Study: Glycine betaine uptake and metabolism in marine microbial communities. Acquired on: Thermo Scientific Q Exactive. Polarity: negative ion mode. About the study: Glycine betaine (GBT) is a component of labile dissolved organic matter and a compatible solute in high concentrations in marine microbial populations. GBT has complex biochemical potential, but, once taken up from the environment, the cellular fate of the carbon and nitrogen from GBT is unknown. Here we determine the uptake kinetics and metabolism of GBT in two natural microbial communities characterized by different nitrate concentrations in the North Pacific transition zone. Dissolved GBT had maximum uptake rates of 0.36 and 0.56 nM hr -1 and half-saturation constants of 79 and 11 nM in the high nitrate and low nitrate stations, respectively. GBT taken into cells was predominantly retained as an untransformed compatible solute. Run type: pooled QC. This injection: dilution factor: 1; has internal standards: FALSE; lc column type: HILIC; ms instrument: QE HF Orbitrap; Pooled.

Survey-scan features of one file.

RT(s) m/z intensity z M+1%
707 164.034 8.2e4 - -
709 61.036 3.2e5 - -
709 147.048 2.7e5 - -
709 116.933 1.7e5 - -
709 226.018 1.5e5 - -
709 346.872 1.4e5 - -
709 135.944 1.1e5 - -
710 90.009 3.6e5 - -
710 146.071 2.3e5 - -
710 173.046 1.9e5 - -
710 184.062 1.7e5 - -
710 185.082 1.7e5 - -
710 201.077 1.2e5 - -
711 186.025 2.1e5 - -
712 128.034 7.5e5 - -
712 61.001 7.2e5 - -
712 102.055 6.3e5 - -
712 352.146 5.4e5 - -
712 341.109 4.1e5 - -
712 671.212 2.6e5 - -
712 61.003 2.4e5 - -
713 157.051 4.6e5 - -
713 211.037 4.4e5 - -
713 186.078 4.2e5 - -
713 123.055 4.0e5 - -
713 500.203 3.6e5 - -
713 173.082 2.3e5 - -
713 389.126 2.1e5 - -
713 210.078 2.0e5 - -
713 119.060 1.8e5 - -
714 136.051 7.6e5 - -
714 416.145 6.5e5 - -
714 134.035 4.9e5 - -
714 99.019 3.4e5 - -
714 107.024 3.4e5 - -
714 168.027 3.2e5 - -
714 96.055 2.2e5 - -
714 194.996 2.1e5 - -
714 190.073 2.0e5 - -
714 96.008 1.3e5 - -
715 161.045 3.7e5 - -
715 213.073 1.7e5 - -
716 375.131 2.4e5 - -
716 103.002 1.4e5 - -
716 72.992 9.4e4 - -
717 61.017 8.3e5 - -
717 210.059 1.9e5 - -
717 88.003 1.9e5 - -
718 92.024 9.0e5 - -
718 82.040 7.4e5 - -
718 105.045 6.9e5 - -
718 120.056 6.4e5 - -
718 130.040 5.4e5 - -
718 136.051 5.3e5 - -
718 66.008 5.3e5 - -
718 81.045 4.7e5 - -
718 110.035 4.7e5 - -
718 86.023 3.9e5 - -
718 147.067 3.6e5 - -
718 138.066 3.1e5 - -
718 121.040 3.0e5 - -
718 177.077 2.6e5 - -
718 116.024 2.1e5 - -
718 134.071 2.1e5 - -
718 108.055 2.1e5 - -
718 119.024 1.7e5 - -
719 91.029 9.7e5 - -
719 65.013 9.4e5 - -
719 68.013 8.0e5 - -
719 82.029 5.2e5 - -
719 131.035 4.5e5 - -
719 111.055 3.8e5 - -
719 97.039 2.1e5 - -
720 227.924 1.9e5 - -
721 60.957 3.2e5 - -
722 214.048 4.1e5 - -
722 107.024 2.9e5 - -
724 96.976 1.1e5 - -
725 132.029 4.4e5 - -
726 141.000 1.1e5 - -
726 78.918 1.1e5 - -
727 227.920 2.1e5 - -
728 199.170 8.8e4 - -
732 80.916 1.9e5 - -
732 92.049 1.8e5 - -
732 77.053 3.6e5 - -
732 61.027 3.2e5 - -
732 105.935 1.4e5 - -
733 171.015 7.3e5 - -
733 147.029 6.3e5 - -
733 116.927 4.3e5 - -
734 205.159 1.7e5 - -
734 101.023 1.6e5 - -
734 129.018 1.4e5 - -
735 60.870 8.4e5 - -
736 131.035 6.6e5 - -
736 121.051 5.3e5 - -
736 130.040 5.3e5 - -
736 148.051 5.0e5 - -
736 163.062 4.9e5 - -
736 186.078 3.7e5 - -
736 73.028 3.7e5 - -
736 189.078 3.0e5 - -
736 93.008 2.3e5 - -
736 214.080 1.3e5 - -
736 118.022 9.7e4 - -
737 145.013 1.8e5 - -
737 193.071 1.6e5 - -
737 222.915 1.4e5 - -
738 61.017 7.5e5 - -
740 120.056 4.8e5 - -
742 101.060 3.3e5 - -
742 181.013 2.3e5 - -
743 138.019 2.0e5 - -
744 227.922 2.3e5 - -
744 97.039 1.8e5 - -
746 91.021 3.7e5 - -
746 148.961 3.0e5 - -
746 171.006 2.6e5 - -
746 96.976 1.0e5 - -
746 96.008 9.1e4 - -
747 162.066 2.2e5 - -
747 147.067 1.9e5 - -
748 122.966 1.0e5 - -
749 60.870 7.9e5 - -
750 132.983 3.2e5 - -
750 76.990 2.5e5 - -
750 92.049 1.9e5 - -
751 61.004 2.9e5 - -
751 61.005 2.2e5 - -
751 237.124 1.5e5 - -
751 100.039 1.0e5 - -
752 280.906 1.3e5 - -
753 60.967 9.3e5 - -
755 162.959 1.7e5 - -
755 121.028 8.0e5 - -
755 61.017 7.7e5 - -
755 213.073 1.5e5 - -
756 246.930 2.4e5 - -
756 129.091 1.5e5 - -
756 210.059 1.4e5 - -
757 145.051 9.7e5 - -
757 91.029 9.4e5 - -
757 171.067 7.8e5 - -
757 131.035 6.8e5 - -
757 105.045 6.4e5 - -
757 118.040 6.4e5 - -
757 133.051 5.9e5 - -
757 148.051 5.4e5 - -
757 90.008 4.2e5 - -
757 144.056 3.6e5 - -
757 198.078 3.3e5 - -
757 162.066 2.6e5 - -
758 61.027 3.5e5 - -
762 375.118 1.3e5 - -
763 60.870 8.0e5 - -
763 103.002 6.0e5 - -
763 115.002 2.1e5 - -
763 112.998 1.3e5 - -
764 352.146 5.1e5 - -
764 375.131 3.1e5 - -
764 416.145 2.8e5 - -
764 89.023 1.8e5 - -
766 60.967 7.9e5 - -
766 61.027 3.1e5 - -
767 87.019 2.0e5 - -
768 337.906 8.1e5 - -
768 341.109 1.7e5 - -
769 116.933 1.0e5 - -
771 131.035 7.4e5 - -
771 92.024 6.9e5 - -
771 136.050 6.5e5 - -
771 148.051 6.4e5 - -
771 157.051 6.0e5 - -
771 134.035 5.7e5 - -
771 105.045 5.5e5 - -
771 171.067 5.4e5 - -
771 122.035 5.3e5 - -
771 159.067 5.2e5 - -
771 82.029 5.2e5 - -
771 175.062 3.9e5 - -
771 124.050 3.1e5 - -
771 75.993 2.5e5 - -
771 177.077 1.6e5 - -
771 123.019 9.5e4 - -
772 115.039 2.1e5 - -
772 141.000 8.1e4 - -
775 237.124 1.1e5 - -
776 131.035 7.0e5 - -
776 122.035 5.2e5 - -
776 159.067 4.4e5 - -
776 180.957 3.8e5 - -
776 100.984 3.3e5 - -
776 135.944 1.2e5 - -
777 227.918 2.1e5 - -
777 214.080 1.4e5 - -
778 140.964 3.1e5 - -
778 148.961 2.4e5 - -
780 415.146 2.4e5 - -
780 256.911 1.5e5 - -
780 188.954 1.4e5 - -
781 172.976 2.3e5 - -
783 61.004 2.7e5 - -
784 61.017 4.9e5 - -
784 112.998 2.0e5 - -
784 200.986 1.4e5 - -
784 100.039 1.2e5 - -
784 101.034 1.1e5 - -
785 110.035 9.7e5 - -
785 133.051 9.5e5 - -
785 159.067 9.3e5 - -
785 118.040 9.2e5 - -
785 157.051 9.1e5 - -
785 186.078 9.1e5 - -
785 95.024 8.6e5 - -
785 81.045 8.6e5 - -
785 177.077 8.1e5 - -
785 90.008 8.0e5 - -
785 123.055 7.9e5 - -
785 189.077 7.3e5 - -
785 147.067 7.1e5 - -
785 98.024 7.1e5 - -
785 111.055 7.0e5 - -
785 162.066 6.9e5 - -
785 97.039 6.5e5 - -
785 86.023 6.3e5 - -
785 108.019 6.3e5 - -
785 138.066 6.2e5 - -
785 161.046 5.9e5 - -
785 172.062 5.7e5 - -
785 93.008 5.5e5 - -
785 99.019 5.4e5 - -
785 125.034 5.0e5 - -
785 190.073 4.8e5 - -
785 160.051 4.6e5 - -
785 111.019 4.6e5 - -
785 121.039 4.5e5 - -
785 144.056 4.4e5 - -
785 202.073 4.4e5 - -
785 173.082 4.2e5 - -
785 198.078 4.0e5 - -
785 133.040 4.0e5 - -
785 187.062 4.0e5 - -
785 137.035 3.6e5 - -
785 146.071 3.1e5 - -
785 216.089 2.8e5 - -
785 184.062 2.8e5 - -
785 108.055 2.8e5 - -
785 96.055 2.7e5 - -
785 114.018 2.5e5 - -
785 210.078 2.4e5 - -
785 213.089 2.4e5 - -
785 89.013 1.8e5 - -
785 100.003 1.1e5 - -
786 61.004 2.7e5 - -
786 222.914 1.7e5 - -
787 89.023 1.4e5 - -
788 280.905 2.1e5 - -
788 157.011 1.2e5 - -
789 61.027 3.2e5 - -
790 215.074 1.6e5 - -
790 135.944 1.3e5 - -
790 128.034 1.0e5 - -
791 237.124 1.4e5 - -
794 60.870 9.1e5 - -
794 61.017 4.8e5 - -
794 61.998 2.3e5 - -
794 213.073 1.7e5 - -
794 63.999 1.6e5 - -
795 116.933 1.2e5 - -
796 171.990 5.5e5 - -
796 88.003 1.8e5 - -
796 162.959 1.2e5 - -
796 239.105 9.1e4 - -
798 61.009 1.9e5 - -
798 238.948 1.9e5 - -
798 129.091 1.7e5 - -
798 108.055 1.3e5 - -
799 87.044 5.8e5 - -
799 80.010 2.4e5 - -
799 137.035 1.6e5 - -
799 101.023 1.4e5 - -
800 136.050 6.2e5 - -
800 121.040 1.7e5 - -
800 134.071 1.6e5 - -
802 100.039 1.4e5 - -
803 61.017 8.7e5 - -
803 560.876 3.2e5 - -
803 210.059 1.8e5 - -
803 112.998 1.8e5 - -
804 256.911 1.9e5 - -
806 120.056 7.2e5 - -
806 101.034 1.2e5 - -
806 129.091 1.0e5 - -
807 60.869 7.8e5 - -
807 188.954 1.2e5 - -
807 304.920 1.1e5 - -
807 214.933 9.8e4 - -
808 227.917 2.2e5 - -
809 102.055 1.1e5 - -
810 72.008 1.9e5 - -
810 115.039 1.6e5 - -
811 92.024 9.3e5 - -
811 134.035 9.1e5 - -
811 136.051 9.0e5 - -
811 60.967 8.7e5 - -
811 82.040 8.5e5 - -
811 82.029 8.5e5 - -
811 122.035 8.4e5 - -
811 121.051 8.1e5 - -
811 130.040 7.1e5 - -
811 81.045 5.8e5 - -
811 186.078 5.6e5 - -
811 123.055 5.6e5 - -
811 124.050 5.6e5 - -
811 110.035 4.9e5 - -
811 97.039 4.4e5 - -
811 99.019 4.0e5 - -
811 114.018 2.7e5 - -
813 85.028 1.3e5 - -
815 116.933 1.1e5 - -
816 95.983 6.9e5 - -
816 116.927 4.5e5 - -
816 60.870 8.3e5 - -
816 135.944 1.3e5 - -
816 158.934 1.2e5 - -
817 61.004 4.2e5 - -
817 61.027 3.6e5 - -
818 199.169 9.4e4 - -
819 367.036 2.6e5 - -
819 176.932 2.2e5 - -
820 149.008 1.7e5 - -
820 105.935 1.4e5 - -
822 238.945 4.6e5 - -
822 142.972 3.9e5 - -
822 150.066 3.1e5 - -
822 138.970 3.0e5 - -
822 205.159 1.6e5 - -
822 173.082 1.3e5 - -
823 61.114 8.6e5 - -
823 60.870 7.8e5 - -
823 103.998 3.4e5 - -
824 171.067 4.1e5 - -
824 133.051 2.9e5 - -
824 189.078 2.5e5 - -
824 123.901 1.6e5 - -
824 173.046 1.5e5 - -
825 107.043 3.2e5 - -
825 96.714 3.0e5 - -
825 108.019 2.6e5 - -
825 61.010 1.8e5 - -
826 60.979 2.6e5 - -
826 138.937 1.5e5 - -
828 61.017 8.1e5 - -
828 157.122 3.7e5 - -
828 227.921 3.0e5 - -
829 97.008 9.4e5 - -
829 174.937 5.9e5 - -
829 61.036 3.3e5 - -
829 137.940 2.7e5 - -
829 236.883 1.9e5 - -
829 96.714 9.4e5 - -
829 314.877 6.4e5 - -
829 198.918 5.1e5 - -
829 95.951 4.0e5 - -
829 227.916 3.8e5 - -
830 81.952 4.1e5 - -
830 332.837 3.1e5 - -
830 178.912 2.8e5 - -
831 218.905 4.4e5 - -
831 198.927 3.7e5 - -
832 505.856 4.2e5 - -
832 226.054 4.2e5 - -
832 124.954 3.2e5 - -
832 390.863 2.5e5 - -
832 314.144 2.0e5 - -
833 227.921 4.5e5 - -
833 96.888 3.1e5 - -
833 84.008 2.6e5 - -
833 95.024 2.3e5 - -
833 210.059 2.0e5 - -
833 123.901 1.9e5 - -
834 72.008 1.9e5 - -
836 232.874 6.3e5 - -
836 97.047 2.0e5 - -
837 100.959 3.8e5 - -
837 215.074 2.3e5 - -
838 96.942 9.1e5 - -
838 96.977 7.2e5 - -
838 88.003 4.2e5 - -
838 138.937 2.1e5 - -
838 218.893 2.0e5 - -
840 171.138 2.1e5 - -
842 92.024 9.7e5 - -
842 122.035 9.4e5 - -
842 134.035 8.9e5 - -
842 120.055 8.8e5 - -
842 148.051 8.7e5 - -
842 105.045 8.5e5 - -
842 136.051 8.4e5 - -
